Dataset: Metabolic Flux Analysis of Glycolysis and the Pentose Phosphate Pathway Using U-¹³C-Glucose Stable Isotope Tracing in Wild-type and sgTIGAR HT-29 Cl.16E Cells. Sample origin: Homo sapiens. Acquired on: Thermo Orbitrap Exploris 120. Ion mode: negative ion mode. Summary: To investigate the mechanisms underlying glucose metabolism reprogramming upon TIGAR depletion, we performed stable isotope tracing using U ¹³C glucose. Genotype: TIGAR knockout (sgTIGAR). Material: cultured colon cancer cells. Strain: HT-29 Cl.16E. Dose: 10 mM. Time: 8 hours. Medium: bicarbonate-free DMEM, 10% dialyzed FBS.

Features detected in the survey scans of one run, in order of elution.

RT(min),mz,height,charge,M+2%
2.33,208.0649,2.4e5,-,-
2.33,293.1755,1.7e5,1,-
2.34,215.0649,1.7e6,-,-
2.34,365.1669,7.9e5,1,-
2.34,272.0990,5.3e5,-,-
2.34,359.1499,2.5e5,1,-
2.34,425.1755,1.9e5,-,-
2.34,188.0459,4.6e5,1,38
2.34,518.2436,4.1e5,1,-
2.34,436.2404,3.0e5,1,-
2.34,441.1531,1.7e5,1,-
2.35,203.0866,3.7e5,-,-
2.35,529.1732,4.0e5,1,-
2.35,299.1378,3.5e5,1,-
2.36,458.0997,2.8e5,-,-
2.37,376.0965,3.7e5,1,-
2.39,143.9915,4.6e5,-,-
2.40,387.0261,2.2e5,1,-
2.41,143.9915,4.9e5,-,-
2.41,168.9894,2.5e5,-,-
2.41,131.0910,4.1e5,-,-
2.41,305.0231,3.4e5,1,-
2.41,223.0201,2.4e5,-,-
2.42,119.9470,2.8e5,-,-
2.42,116.9725,1.8e5,-,-
2.43,189.9711,2.2e5,-,-
2.44,216.9901,1.6e6,-,-
2.44,214.0155,1.0e6,-,-
2.44,112.0517,3.1e5,-,-
2.44,318.0006,2.0e5,1,-
2.45,168.0246,1.9e5,-,-
2.45,235.9975,1.9e5,-,-
2.46,214.0155,1.2e6,-,-
2.46,168.0246,3.1e5,-,-
2.46,117.9581,1.9e5,-,-
2.47,134.8947,2.2e5,-,-
2.47,189.9711,3.8e5,1,-
2.48,212.0904,8.6e5,-,-
2.48,166.0179,3.8e5,1,-
2.49,189.9711,4.2e5,-,-
2.49,168.0247,3.7e5,-,-
2.50,203.0824,3.5e5,-,-
2.50,449.0951,1.9e5,1,-
2.51,168.9894,2.5e5,-,-
2.51,367.0922,2.0e5,-,-
2.51,289.0100,1.8e5,-,-
2.51,213.0938,2.2e5,1,-
2.52,285.0892,1.7e6,1,5
2.52,253.1445,2.6e5,-,-
2.52,272.0990,3.0e5,-,-
2.52,157.0368,2.3e5,-,-
2.52,447.1701,2.2e5,1,-
2.52,293.1756,1.9e5,1,-
2.53,141.0170,1.8e6,-,-
2.53,288.0766,3.1e5,-,-
2.53,116.9286,4.8e5,-,-
2.53,111.0200,3.3e5,-,-
2.53,299.1378,1.8e5,-,-
2.53,188.0460,3.8e5,-,-
2.53,119.9470,3.3e5,-,-
2.53,365.1669,3.1e5,1,-
2.54,215.0649,8.0e5,-,-
2.54,358.0842,4.2e5,1,-
2.54,85.0043,6.2e5,-,-
2.54,164.0717,5.4e5,-,-
2.54,159.0927,3.6e5,1,-
2.54,89.0244,2.6e5,-,-
2.54,132.0916,2.3e5,-,-
2.54,194.9058,1.8e5,-,-
2.55,356.1591,6.6e5,1,-
2.55,134.0472,1.9e5,-,-
2.55,438.1629,2.0e5,1,-
2.55,376.0965,1.8e5,-,-
2.56,159.0928,4.1e5,1,-
2.56,112.0517,3.7e5,-,-
2.56,116.0506,3.3e5,1,-
2.56,225.0645,6.2e5,1,-
2.56,288.0602,5.8e5,1,-
2.56,261.0412,3.4e5,1,37
2.56,429.1544,2.8e5,1,-
2.56,134.8947,2.7e5,-,-
2.56,74.0247,1.8e5,-,-
2.57,285.0855,7.2e5,1,-
2.58,164.0717,5.2e5,-,-
2.58,307.0676,3.9e5,-,-
2.60,134.8946,2.4e5,-,-
2.60,454.1112,2.0e5,1,11
2.61,143.0462,6.2e5,-,-
2.61,116.9725,2.0e5,-,-
2.63,116.9725,2.4e5,-,-
2.63,119.9470,3.4e5,-,-
2.64,301.0903,6.2e5,1,15
2.65,269.0546,1.5e6,1,33
2.65,238.0947,7.5e5,-,-
2.65,145.0529,6.7e5,-,-
2.65,274.0714,5.2e5,1,30
2.65,143.9914,4.3e5,-,-
2.65,115.0513,2.2e5,-,-
2.65,239.0980,2.2e5,-,-
2.65,146.0563,2.2e5,-,-
2.65,366.0976,2.1e5,1,-
2.66,153.0670,3.6e5,1,-
2.66,223.0200,2.9e5,-,-
2.66,89.0244,2.7e5,-,-
2.66,263.0972,7.6e5,1,5
2.66,289.1306,6.1e5,1,-
2.66,233.0865,5.3e5,-,-
2.66,387.0261,3.0e5,1,-
2.67,217.1095,1.5e6,1,-
2.67,222.0983,1.0e6,1,-
2.67,285.0939,2.8e5,1,-
2.67,147.0676,2.8e5,-,-
2.67,247.1201,2.1e5,1,-
2.67,201.0255,1.3e6,-,-
2.67,283.0286,1.8e5,-,-
2.67,357.0615,1.8e5,1,-
2.68,258.0750,7.5e5,1,31
2.68,305.0231,4.4e5,-,-
2.68,230.1251,2.4e5,-,-
2.68,266.1018,1.7e5,-,-
2.69,164.0717,3.8e5,-,-
2.69,147.0676,2.2e5,1,-
2.69,217.0030,1.3e6,-,-
2.70,128.0354,2.5e5,-,-
2.71,148.0437,2.0e5,-,-
2.71,164.0717,3.5e5,-,-
2.72,119.9470,2.9e5,-,-
2.72,236.9799,1.9e5,-,-
2.72,203.0231,2.2e5,-,-
2.72,143.9914,3.2e5,-,-
2.75,128.0354,7.4e5,-,-
2.75,116.9286,4.3e5,-,-
2.75,283.1621,2.3e5,-,-
2.76,394.0530,2.5e5,1,-
2.76,207.9995,1.7e5,-,-
2.76,230.0468,1.6e6,1,4
2.76,319.0768,9.7e5,1,9
2.76,100.0404,2.1e5,-,-
2.76,312.0500,1.9e5,1,-
2.77,233.0214,1.7e6,1,5
2.77,206.0024,4.9e5,1,-
2.78,476.0561,2.1e5,-,-
2.78,143.9915,3.2e5,-,-
2.79,116.9725,1.8e5,-,-
2.79,174.9569,2.3e5,-,-
2.80,177.0120,4.5e5,-,-
2.80,263.0675,3.4e5,-,-
2.81,171.9469,3.7e5,-,-
2.81,260.0574,1.9e5,-,-
2.81,174.9570,6.2e5,-,-
2.81,134.0473,2.1e5,-,-
2.81,191.0619,1.9e5,-,-
2.82,90.0278,1.2e6,-,-
2.82,146.0823,9.9e5,-,-
2.82,174.0020,4.5e5,-,-
2.82,115.0207,3.0e5,-,-
2.82,192.0562,2.3e5,-,-
2.83,174.0375,6.8e5,-,-
2.83,191.0623,2.9e5,-,-
2.83,250.0237,2.0e5,-,-
2.83,163.8965,1.7e5,-,-
2.84,186.0455,1.6e6,1,11
2.84,80.9168,1.2e6,-,-
2.84,249.9882,3.4e5,-,-
2.84,355.1090,2.0e5,-,-
2.84,322.0885,1.9e5,-,-
2.84,206.0549,1.9e5,-,-
2.84,330.1171,1.2e6,-,-
2.84,94.0387,7.1e5,-,-
2.84,227.0325,4.2e5,-,-
2.84,318.1346,4.1e5,-,-
2.84,164.0717,3.4e5,-,-
2.84,544.1736,3.0e5,-,-
2.84,203.0822,2.9e5,-,-
2.84,165.8944,2.3e5,-,-
2.84,445.1999,2.2e5,-,-
2.84,99.9258,1.8e5,-,-
2.85,319.1310,1.6e6,1,-
2.85,203.0866,1.1e6,-,-
2.85,276.0620,6.9e5,-,-
2.85,298.0296,4.9e5,-,-
2.85,226.0892,4.8e5,-,-
2.85,201.0710,3.5e5,-,-
2.85,300.0275,3.3e5,-,-
2.85,195.0663,2.3e5,-,-
2.85,120.0316,2.3e5,-,-
2.85,459.1960,1.2e6,1,-
2.85,78.9189,1.1e6,-,-
2.85,316.1209,8.7e5,1,8
2.85,300.1065,7.7e5,1,-
2.85,201.0381,7.6e5,-,-
2.85,91.0505,7.2e5,-,-
2.85,112.0517,4.0e5,-,-
2.85,246.9781,4.0e5,-,-
2.85,176.9726,3.9e5,-,-
2.85,219.1006,3.1e5,-,-
2.85,481.1778,2.1e5,-,-
2.85,415.1301,2.0e5,-,-
2.86,202.0788,1.7e6,-,-
2.86,118.0308,6.3e5,-,-
2.86,224.0223,3.9e5,1,-
2.86,240.0854,3.0e5,-,-
2.86,244.0998,2.9e5,-,-
2.86,315.1246,2.4e5,-,-
2.86,331.1204,2.2e5,-,-
2.86,188.0521,2.1e5,-,-
2.86,318.0286,9.3e5,-,-
2.86,80.9168,9.0e5,-,-
2.86,281.0991,4.6e5,-,-
2.86,71.0139,4.5e5,-,-
2.86,87.0088,2.6e5,-,-
2.86,278.0591,2.1e5,-,-
2.86,445.1407,2.1e5,-,-
2.86,448.1507,1.9e5,-,-
2.86,173.9626,1.9e5,-,-
2.86,225.0928,1.9e5,-,-
2.86,90.0188,4.6e5,-,-
2.86,74.0239,4.3e5,-,-
2.86,115.0207,3.1e5,-,-
2.86,280.0837,2.6e5,-,-
2.87,177.0120,6.5e5,-,-
2.87,171.0275,4.5e5,-,-
2.87,168.9894,2.9e5,-,-
2.87,174.0250,1.9e5,-,-
2.88,91.0311,1.5e6,-,-
2.88,135.0678,3.7e5,-,-
2.88,149.9931,2.3e5,-,-
2.89,177.0121,7.7e5,-,-
2.89,174.9570,6.0e5,-,-
2.89,126.9051,1.7e5,-,-
2.90,119.9470,4.4e5,-,-
2.92,116.9286,4.0e5,-,-
2.94,164.0717,2.8e5,1,-
2.94,179.0561,4.0e5,-,-
2.94,119.9470,3.6e5,-,-
2.94,73.0295,2.3e5,-,-
2.95,103.0401,2.6e5,-,-
2.95,126.9050,1.9e5,-,-
2.95,185.0762,2.5e5,-,-
2.95,367.1053,1.8e5,1,-
2.96,179.0561,4.2e5,1,-
2.96,221.0529,3.9e5,-,-
2.96,373.1254,2.4e5,-,-
2.96,116.9725,2.6e5,-,-
2.97,215.0328,5.2e5,1,33
2.97,85.0043,3.9e5,-,-
2.97,164.0717,2.5e5,-,-
2.98,143.9915,5.4e5,-,-
3.01,119.9470,3.9e5,-,-
3.01,387.0261,3.0e5,-,-
3.03,143.9915,5.7e5,-,-
3.04,305.0231,4.5e5,-,-
3.04,116.9725,3.1e5,-,-
3.04,223.0200,3.0e5,-,-
3.04,119.9470,4.1e5,-,-
3.04,203.0231,1.9e5,-,-
3.05,116.0717,1.8e6,-,-
3.05,198.0747,4.6e5,-,-
3.05,201.0492,1.7e5,-,-
3.07,134.0472,1.9e5,-,-
3.07,134.8947,2.7e5,-,-
3.07,164.0717,2.6e5,-,-
3.07,162.0682,2.0e5,-,-
3.08,116.9285,4.4e5,-,-
3.09,74.0248,2.8e5,-,-
3.09,160.0615,2.3e5,-,-
3.09,162.0683,2.2e5,-,-
3.09,201.0493,5.2e5,1,-
3.09,194.9058,1.7e5,-,-
3.09,116.9286,4.7e5,-,-
3.09,258.0833,3.2e5,1,20
3.09,174.0303,2.9e5,-,-
3.09,128.0354,2.7e5,-,-
3.09,158.9391,2.4e5,-,-
3.09,253.1446,2.2e5,1,-
3.10,255.1326,1.0e6,1,-
3.10,209.1547,4.3e5,1,-
3.10,362.0809,3.3e5,-,-
3.10,274.0609,2.5e5,-,-
3.10,419.1388,2.0e5,1,-
3.10,501.1419,1.7e5,-,-
3.10,117.0751,1.5e6,1,-
3.10,116.9725,3.0e5,-,-
3.10,139.9846,2.8e5,-,-
3.10,280.0778,2.2e5,-,-
3.12,444.0840,2.5e5,1,-
3.12,119.9470,4.2e5,-,-
3.13,134.8947,3.5e5,-,-
3.14,116.9725,3.0e5,-,-
3.14,85.0043,3.6e5,-,-
3.16,143.9915,5.7e5,-,-
3.17,194.9058,2.2e5,-,-
3.17,121.9441,1.7e5,-,-
3.18,119.9470,5.0e5,-,-
3.18,87.0451,2.4e5,-,-
3.19,91.0586,1.1e6,-,-
3.19,90.0552,1.1e6,-,-
3.19,89.0518,7.1e5,-,-
3.19,116.9286,4.0e5,-,-
3.19,116.9725,3.2e5,-,-
3.19,135.0484,2.8e5,1,-
3.19,88.0485,2.6e5,-,-
3.20,114.0561,1.4e6,-,-
3.20,116.0628,3.4e5,-,-
3.20,134.8947,4.2e5,-,-
3.22,118.0695,1.1e6,-,-
3.22,119.9470,5.5e5,-,-
3.22,198.0658,2.7e5,-,-
3.23,200.0725,1.8e5,-,-
3.24,134.8947,2.3e5,-,-
3.24,115.0596,9.4e5,-,-
3.24,194.9058,2.3e5,-,-
3.25,198.0658,4.1e5,-,-
3.25,117.0662,1.8e6,-,-
3.25,217.0030,8.2e5,-,-
3.25,200.0725,2.0e5,-,-
3.25,442.0683,1.9e5,-,-
3.26,209.1547,3.1e5,-,-
3.26,199.0336,2.7e5,1,-
3.26,172.0147,2.0e5,-,-
3.27,196.0591,1.1e6,-,-
3.27,251.1013,2.4e5,-,-
3.27,200.0726,2.5e5,-,-
3.27,119.9470,3.8e5,-,-
3.28,256.0677,2.3e5,-,-
3.28,360.0652,2.1e5,-,-
3.28,121.0295,2.5e5,-,-
3.29,165.0193,1.8e5,1,-
3.30,181.0718,3.0e5,-,-
3.30,165.0339,2.0e5,-,-
3.30,217.0030,1.1e6,-,-
3.31,196.0591,4.9e5,-,-
3.31,134.8947,3.3e5,-,-
3.31,189.0404,1.7e5,-,-
3.31,116.9725,2.7e5,-,-
3.32,181.0718,3.1e5,-,-
3.32,201.0255,1.3e6,-,-
3.32,202.0485,8.4e5,-,-
3.32,119.9470,3.7e5,-,-
3.33,116.9286,5.3e5,-,-
3.33,189.0405,3.1e5,1,-
3.33,119.0502,3.1e5,-,-
3.34,350.1188,2.7e5,-,-
3.34,194.9058,2.4e5,-,-
3.34,382.0286,1.8e5,-,-
3.35,284.0516,1.1e6,1,-
3.35,146.0459,9.6e5,-,-
3.35,89.0244,1.1e6,-,-
3.35,102.0197,5.2e5,-,-
3.35,443.0601,2.6e5,1,-
3.35,300.0256,2.2e5,1,-
3.36,586.1783,4.0e5,1,-
3.36,487.1074,3.7e5,1,-
3.36,218.0225,3.1e5,1,-
3.36,468.1000,2.8e5,1,-
3.36,263.0730,2.3e5,-,-
3.36,202.0485,1.6e6,-,-
3.36,238.0252,9.6e5,1,36
3.36,399.0963,8.7e5,1,8
3.36,119.0502,7.1e5,1,-
3.36,421.0783,6.9e5,1,7
3.36,93.0346,5.4e5,1,-
3.36,608.1604,4.5e5,1,7
3.36,569.1105,2.0e5,1,-
3.36,281.0181,1.8e5,-,-
3.36,88.0404,1.7e5,-,-
3.37,146.0459,1.1e6,1,-
3.37,231.0235,8.5e5,1,-
3.37,116.9286,6.4e5,-,-
3.37,427.0862,5.1e5,1,-
3.37,203.0866,3.8e5,-,-
3.37,349.1015,2.4e5,1,-
3.37,624.1343,2.2e5,1,-
3.37,134.0472,2.2e5,-,-
3.37,509.0894,2.1e5,-,-
3.37,690.1641,2.0e5,1,-
3.37,789.2349,2.0e5,1,-
3.37,114.0561,1.8e6,-,-
3.37,102.0197,5.8e5,-,-
3.37,441.0810,2.8e5,-,-
3.37,362.1455,2.0e5,-,-
3.37,262.0697,1.6e6,-,-
3.37,307.1122,6.1e5,1,-
3.37,112.0517,3.5e5,-,-
3.37,187.0918,2.4e5,-,-
3.38,163.0402,1.4e6,-,-
3.38,89.0244,1.0e6,-,-
3.38,181.0719,8.3e5,1,7
3.38,366.0546,5.8e5,1,-
3.38,229.1346,3.4e5,-,-
3.38,371.1366,2.9e5,-,-
3.38,116.0717,1.3e6,-,-
3.38,116.0628,6.3e5,-,-
3.38,203.0231,2.1e5,-,-
3.39,85.0043,4.3e5,-,-
3.39,375.1411,3.2e5,-,-
3.39,221.0529,5.3e5,-,-
3.39,448.0578,4.0e5,1,-
3.39,530.0609,1.9e5,1,-
3.40,142.0203,1.9e5,-,-
